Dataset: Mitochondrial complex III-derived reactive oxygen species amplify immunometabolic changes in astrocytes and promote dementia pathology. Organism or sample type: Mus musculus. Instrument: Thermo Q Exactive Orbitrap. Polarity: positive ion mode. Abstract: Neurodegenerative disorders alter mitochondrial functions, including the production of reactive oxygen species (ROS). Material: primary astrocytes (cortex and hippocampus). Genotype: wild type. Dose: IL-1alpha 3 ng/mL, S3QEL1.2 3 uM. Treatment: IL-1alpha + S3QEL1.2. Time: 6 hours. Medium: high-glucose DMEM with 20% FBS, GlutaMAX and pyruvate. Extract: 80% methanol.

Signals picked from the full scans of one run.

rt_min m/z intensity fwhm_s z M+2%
2.93 286.201 1.5e5 7 - -
2.93 467.347 1.4e5 9 1 -
2.93 472.303 1.0e5 12 1 -
2.93 414.299 9.1e4 13 1 -
2.93 231.124 7.8e4 13 - -
2.93 169.133 6.2e4 7 - -
2.93 141.066 4.6e4 28 - -
2.93 349.258 4.3e4 5 - -
2.93 494.285 3.3e4 10 - -
2.95 332.242 2.8e5 10 1 -
2.95 450.321 2.6e5 12 1 -
2.95 129.102 1.3e5 37 - -
2.95 125.090 8.1e4 19 - -
2.98 274.201 1.4e5 12 - -
2.98 166.051 1.0e5 55 - -
2.98 330.227 6.1e4 12 - -
2.98 159.076 5.7e4 57 - -
2.98 115.086 4.4e4 23 - -
2.98 230.175 4.3e4 9 - -
3.00 74.060 2.7e5 24 - -
3.00 183.061 1.0e5 46 - -
3.00 206.027 5.5e4 18 - -
3.00 571.213 4.9e4 19 1 33
3.00 164.067 3.9e4 52 - -
3.00 207.081 3.5e4 8 - -
3.00 199.001 3.3e4 40 - -
3.00 117.066 3.2e4 42 - -
3.02 124.024 4.2e4 30 - -
3.02 118.082 3.2e4 19 - -
3.06 118.090 3.2e4 14 - -
3.08 184.181 8.6e4 180 - -
3.08 533.325 5.9e4 20 - -
3.13 98.071 3.5e5 68 - -
3.13 261.120 3.7e4 40 - -
3.15 184.060 1.6e5 25 - -
3.15 164.930 5.9e4 17 - -
3.15 393.297 4.6e4 19 - -
3.15 120.043 4.5e4 6 - -
3.15 124.964 3.6e4 18 - -
3.17 107.967 7.8e4 15 - -
3.17 89.107 3.4e4 44 - -
3.17 123.091 3.2e4 45 - -
3.19 202.038 3.7e5 24 - -
3.19 124.052 6.2e4 5 - -
3.19 204.035 5.8e4 10 - -
3.19 373.321 3.5e4 10 - -
3.21 239.025 1.1e5 15 - -
3.23 79.014 1.9e5 13 - -
3.23 121.047 8.7e4 19 - -
3.23 123.050 8.2e4 9 - -
3.23 120.043 5.8e4 16 - -
3.23 158.034 5.3e4 10 - -
3.23 241.227 3.9e4 8 - -
3.25 243.064 1.0e5 23 - -
3.25 226.939 6.0e4 14 - -
3.27 96.048 3.8e5 24 - -
3.27 202.107 5.5e4 27 - -
3.27 121.045 4.2e4 13 - -
3.29 143.081 4.1e4 60 - -
3.31 79.028 2.3e5 13 - -
3.31 123.049 1.7e5 20 - -
3.31 79.040 1.2e5 14 - -
3.31 79.032 8.3e4 14 - -
3.31 142.948 7.9e4 80 - -
3.31 101.003 7.3e4 22 - -
3.34 81.025 4.5e5 14 - -
3.34 94.032 1.7e5 50 - -
3.34 186.185 5.5e4 214 - -
3.36 230.247 5.6e4 41 - -
3.36 123.064 3.5e4 18 - -
3.36 83.016 3.5e4 14 - -
3.38 82.048 9.5e4 293 - -
3.38 203.038 4.8e4 22 - -
3.38 136.021 4.0e4 18 - -
3.38 108.044 3.8e4 5 - -
3.40 119.060 7.1e4 22 - -
3.40 79.033 5.6e4 18 - -
3.42 79.025 2.6e5 25 - -
3.42 124.052 2.2e5 17 - -
3.42 79.029 2.1e5 10 - -
3.42 791.563 3.3e4 26 - -
3.42 118.082 3.1e4 43 - -
3.46 164.082 1.6e5 21 - -
3.46 336.289 7.5e4 35 - -
3.46 203.183 4.7e4 57 - -
3.46 438.378 3.2e4 27 - -
3.49 79.026 1.1e5 8 - -
3.49 161.092 3.5e4 17 - -
3.51 164.930 6.0e4 51 - -
3.51 82.945 4.3e4 61 - -
3.51 790.533 4.2e4 90 - -
3.51 117.102 3.9e4 52 - -
3.51 787.666 3.2e4 46 - -
3.53 81.026 1.7e5 10 - -
3.53 97.040 9.2e4 221 - -
3.55 79.028 1.7e5 5 - -
3.55 124.052 1.3e5 8 - -
3.62 150.058 7.0e4 20 - -
3.64 259.190 4.2e4 42 - -
3.64 129.066 4.1e4 7 - -
3.66 167.092 3.4e5 22 - -
3.66 80.948 9.3e4 86 - -
3.66 730.537 3.4e4 66 - -
3.79 79.029 1.6e5 8 - -
3.81 197.103 3.6e4 41 - -
3.83 260.185 4.0e5 46 1 -
3.86 144.927 5.1e4 57 - -
3.88 126.066 1.2e5 24 - -
3.88 223.117 7.8e4 47 - -
3.90 79.029 2.0e5 9 - -
3.90 188.091 5.4e4 18 - -
3.92 108.068 6.7e4 187 - -
3.92 263.096 6.4e4 21 - -
3.94 240.144 4.6e4 39 - -
3.94 140.082 4.4e4 111 - -
3.97 84.057 3.6e4 17 - -
3.99 245.099 1.5e5 43 - -
3.99 193.108 3.1e4 22 - -
4.03 302.196 1.6e5 48 1 -
4.03 202.086 5.2e4 31 - -
4.03 202.216 3.8e4 31 - -
4.05 134.060 3.1e5 8 - -
4.08 151.071 4.3e4 18 - -
4.12 79.029 2.1e5 14 - -
4.12 258.170 7.0e4 39 - -
4.12 148.993 3.6e4 43 - -
4.14 153.078 9.8e4 16 - -
4.14 170.091 4.5e4 9 - -
4.16 171.078 5.8e4 18 - -
4.16 274.054 4.2e4 21 - -
4.19 124.076 1.0e5 21 - -
4.19 214.088 1.0e5 20 - -
4.19 213.091 3.1e4 16 - -
4.21 134.060 4.7e5 10 1 -
4.21 196.077 6.1e4 17 - -
4.21 154.086 4.8e4 25 - -
4.21 83.058 3.2e4 47 - -
4.23 81.033 7.0e4 28 - -
4.23 84.057 4.0e4 13 - -
4.25 170.071 4.5e4 26 - -
4.27 199.180 6.1e4 118 - -
4.34 304.211 2.2e5 32 - -
4.34 213.113 3.2e4 134 - -
4.36 100.039 5.0e4 186 - -
4.36 785.587 4.2e4 77 - -
4.38 459.085 6.2e4 26 - -
4.38 79.024 5.4e4 41 - -
4.38 416.250 4.7e4 37 - -
4.40 272.185 1.8e5 28 1 -
4.42 271.166 3.3e4 71 - -
4.44 148.097 3.0e5 20 1 -
4.44 753.082 1.1e5 18 1 19
4.44 440.053 8.6e4 28 1 -
4.44 400.030 7.4e4 27 - -
4.44 415.001 6.8e4 30 1 -
4.44 125.090 5.5e4 197 - -
4.44 305.215 3.7e4 35 - -
4.44 261.121 3.3e4 44 - -
4.46 159.076 7.9e4 92 - -
4.46 396.152 3.9e4 55 - -
4.48 231.124 5.2e4 115 - -
4.51 399.027 3.1e5 28 - -
4.51 168.065 4.8e4 23 - -
4.51 775.064 4.1e4 19 - -
4.53 374.170 1.8e5 80 1 -
4.53 456.985 4.4e4 31 - -
4.55 199.119 4.3e4 94 - -
4.59 142.086 6.9e4 22 - -
4.61 84.057 3.9e4 26 - -
4.63 98.071 4.0e5 92 - -
4.66 162.058 5.1e4 18 - -
4.70 206.117 4.4e4 21 - -
4.72 118.122 5.0e4 21 - -
4.74 248.169 9.6e4 172 - -
4.81 244.154 1.6e5 20 - -
4.83 130.154 4.1e4 15 - -
4.83 238.045 3.8e4 17 - -
4.83 118.082 3.4e4 30 - -
4.86 466.315 4.2e4 21 - -
4.88 266.138 5.2e4 20 - -
4.90 305.085 6.0e4 19 - -
4.90 175.030 4.4e4 17 - -
4.94 240.101 6.5e4 19 1 -
4.97 283.103 8.3e4 19 - -
4.97 341.156 5.1e4 17 - -
4.97 290.196 3.4e4 23 - -
4.99 151.061 1.3e5 21 - -
5.03 150.112 9.0e4 16 - -
5.03 111.092 5.3e4 106 - -
5.03 204.993 3.2e4 105 - -
5.08 85.076 1.3e5 5 - -
5.08 84.057 3.7e4 49 - -
5.08 145.097 3.4e4 12 - -
5.08 118.082 3.4e4 38 - -
5.12 176.037 5.2e4 15 - -
5.12 232.144 3.7e4 16 - -
5.17 95.060 4.9e5 231 - -
5.17 160.133 9.6e4 21 - -
5.19 182.033 5.3e4 102 - -
5.21 289.033 5.0e4 21 - -
5.23 251.077 4.5e5 19 1 -
5.23 137.046 3.6e5 21 1 -
5.23 273.059 2.1e5 17 1 -
5.23 309.130 6.2e4 16 - -
5.23 314.085 5.6e4 16 - -
5.23 118.082 3.5e4 28 - -
5.26 325.064 5.8e4 13 - -
5.26 85.076 5.5e4 7 - -
5.26 513.303 4.4e4 23 - -
5.28 224.029 1.4e5 15 1 -
5.28 366.040 3.6e4 15 - -
5.28 284.087 3.5e4 19 - -
5.32 86.024 3.4e4 130 - -
5.34 257.113 4.8e4 17 - -
5.37 134.117 5.1e5 16 1 -
5.41 190.050 1.0e5 17 - -
5.46 258.108 4.3e4 17 - -
5.48 183.076 3.6e5 15 1 -
5.48 244.066 4.8e4 16 - -
5.48 238.058 4.2e4 13 - -
5.48 280.043 3.3e4 13 - -
5.50 155.081 4.6e4 24 - -
5.50 118.082 4.0e4 44 - -
5.55 197.001 9.7e4 21 - -
5.55 270.154 3.4e4 13 - -
5.57 276.180 3.6e5 15 1 -
5.57 115.086 1.3e5 17 - -
5.57 236.095 8.5e4 13 - -
5.59 118.083 4.2e4 15 - -
5.66 210.133 2.4e5 16 1 -
5.66 126.066 7.6e4 18 - -
5.66 326.207 3.7e4 48 - -
5.66 355.172 3.5e4 8 - -
5.68 114.071 1.0e5 17 - -
5.68 114.073 6.7e4 17 - -
5.68 170.117 5.4e4 16 - -
5.68 176.037 4.6e4 14 - -
5.70 148.042 1.7e5 13 - -
5.70 158.030 7.3e4 14 - -
5.72 152.022 4.3e5 16 1 8
5.72 177.074 3.8e5 17 1 -
5.72 228.122 1.2e5 12 - -
5.72 278.059 9.0e4 16 - -
5.72 155.092 5.1e4 13 - -
5.72 188.128 3.3e4 29 - -
5.72 165.044 3.2e4 81 - -
5.74 237.083 1.1e5 13 - -
5.74 231.145 1.1e5 17 - -
5.74 360.062 5.1e4 14 - -
5.74 255.093 5.0e4 14 - -
5.74 265.106 4.6e4 17 - -
5.74 173.117 3.3e4 20 - -
5.76 330.165 8.5e4 14 - -
5.79 197.128 1.7e5 14 1 -
5.79 166.072 1.1e5 16 - -
5.79 85.076 6.6e4 8 - -
5.79 114.059 3.8e4 18 - -
5.79 202.122 3.4e4 92 - -
5.81 192.101 5.2e4 18 - -
5.85 128.953 4.0e5 111 - -
5.87 144.927 8.9e4 113 - -
5.87 168.946 4.0e4 88 - -
5.87 125.107 3.4e4 147 - -
5.90 286.996 5.1e4 85 - -
5.90 209.052 3.5e4 97 - -
5.90 203.006 3.3e4 66 - -
5.94 352.968 3.1e4 56 - -
5.96 118.090 4.4e4 62 - -
5.96 263.027 3.9e4 38 - -
5.96 240.120 3.6e4 16 - -
5.98 329.006 1.5e5 71 - -
5.98 158.123 3.9e4 12 - -
5.98 158.110 3.7e4 9 - -
5.98 180.099 3.7e4 13 - -
5.98 348.038 3.2e4 49 - -
5.98 330.973 3.2e4 46 - -
6.01 226.081 8.2e4 16 1 -
6.01 306.028 5.6e4 49 - -
6.01 225.020 3.4e4 49 - -
6.01 165.058 3.2e4 47 - -
6.03 164.930 7.4e4 95 - -
6.03 248.064 4.3e4 11 - -
6.05 247.004 3.9e5 77 1 17
6.05 288.030 7.6e4 79 - -
6.05 207.028 4.8e4 49 - -
6.05 304.962 3.7e4 36 - -
6.07 102.128 1.6e5 37 - -
6.07 104.992 1.6e5 120 - -
6.09 241.154 2.8e5 17 1 -
6.09 139.050 1.0e5 21 - -
6.09 208.025 6.1e4 65 - -
6.09 243.983 4.8e4 50 - -
6.12 223.041 6.6e4 42 - -
6.12 153.090 6.1e4 24 - -
6.12 143.118 3.1e4 24 - -
6.14 206.027 4.1e5 70 - -
6.14 117.113 8.3e4 25 - -
6.14 146.019 7.1e4 124 - -
6.14 298.114 4.5e4 13 - -
6.14 219.071 3.1e4 15 - -
6.16 175.045 2.6e5 12 1 13
6.16 216.071 1.9e5 13 1 16
6.16 197.027 8.2e4 15 - -
6.16 167.091 7.3e4 16 - -
6.16 249.082 6.6e4 15 - -
6.16 271.064 3.7e4 17 - -
6.16 254.027 3.4e4 13 - -
6.18 118.083 4.1e4 26 - -
6.21 210.100 3.7e5 106 1 -
6.21 146.027 3.5e4 13 - -
6.23 262.977 5.1e4 77 - -
6.25 284.959 3.1e4 41 - -
6.27 137.040 3.7e4 13 - -
6.32 175.001 3.5e5 16 1 7
6.32 195.099 1.6e5 17 1 -
6.34 127.123 1.6e5 20 - -
6.34 295.066 6.9e4 11 - -
6.34 178.072 5.7e4 17 - -
6.34 548.291 3.6e4 9 - -
6.34 160.025 3.4e4 15 - -
6.36 138.043 7.9e4 16 - -
6.36 279.068 7.5e4 12 - -
6.36 183.022 5.4e4 17 - -
6.36 260.062 4.3e4 15 - -
6.38 181.009 1.3e5 15 - -
6.38 220.044 9.4e4 15 - -
6.38 282.044 4.1e4 13 - -
6.38 242.015 3.7e4 18 - -
6.40 262.988 5.6e4 18 - -
6.40 239.050 5.5e4 12 - -
6.43 244.089 4.0e5 13 1 15
6.43 241.018 7.9e4 12 - -
6.43 221.073 3.7e4 12 - -
6.43 183.072 3.3e4 16 - -
6.43 165.062 3.3e4 16 - -
6.43 351.011 3.1e4 13 - -
6.45 225.033 4.1e5 18 1 13
6.45 102.066 1.2e5 17 - -
6.45 143.030 5.0e4 16 - -
6.45 325.034 4.0e4 17 - -
6.45 83.021 3.7e4 17 - -
6.45 222.042 3.6e4 16 - -
6.47 126.055 3.9e5 216 - -
6.47 129.102 5.3e4 21 - -
6.47 223.052 4.3e4 16 - -
6.49 178.086 2.8e5 16 1 -
6.49 200.996 8.6e4 8 - -
6.49 202.067 7.0e4 17 - -
6.49 127.086 3.8e4 51 - -
6.56 330.090 1.6e5 9 1 -
6.56 120.102 4.5e4 11 - -
6.56 346.064 4.1e4 6 - -
6.56 128.143 3.4e4 65 - -
6.58 112.050 3.1e5 14 - -
6.58 352.061 1.8e5 10 1 -
6.58 228.097 1.5e5 18 1 -
6.58 292.053 5.6e4 10 - -
6.60 311.085 3.5e5 17 - -
6.60 103.054 3.1e5 5 - -
6.60 149.059 2.5e5 5 - -
6.60 286.150 2.5e5 10 1 -
6.60 202.155 2.1e5 15 1 -
6.60 131.049 1.9e5 5 - -
6.60 270.058 1.5e5 20 - -
6.60 308.108 1.3e5 9 1 -
6.60 250.079 1.0e5 14 - -
6.60 457.119 1.0e5 11 1 -
6.60 413.167 7.2e4 7 - -
6.60 266.053 4.3e4 6 - -
6.60 313.082 4.2e4 20 - -
6.60 349.040 3.1e4 13 - -
6.62 238.011 1.1e5 10 - -
6.62 183.113 7.5e4 15 - -
6.62 153.050 4.0e4 51 - -
6.62 418.140 3.4e4 15 - -
6.64 77.038 1.1e5 7 - -
6.64 327.058 6.9e4 18 - -
6.64 286.089 6.3e4 10 - -
6.64 161.117 4.1e4 7 - -
6.64 261.120 3.5e4 20 - -
6.64 122.071 3.2e4 191 - -
6.66 166.074 2.2e5 15 - -
6.66 119.068 1.4e5 11 - -
6.66 120.048 1.2e5 6 - -
6.66 727.244 9.8e4 12 1 55
6.66 226.024 9.1e4 17 - -
6.66 435.136 7.8e4 7 - -
6.66 504.264 6.3e4 11 - -
6.66 312.087 6.2e4 20 - -
6.66 546.175 5.5e4 6 - -
6.66 584.171 5.0e4 9 - -
6.66 144.138 3.7e4 23 - -
6.68 394.160 4.3e5 12 1 16
6.68 413.155 4.0e5 15 1 15
6.68 416.142 2.4e5 16 1 -
6.68 397.110 2.1e5 16 - -
6.68 589.460 1.9e5 27 1 -
6.68 107.049 1.6e5 15 - -
6.68 451.111 1.6e5 13 1 -
6.68 91.054 1.3e5 12 - -
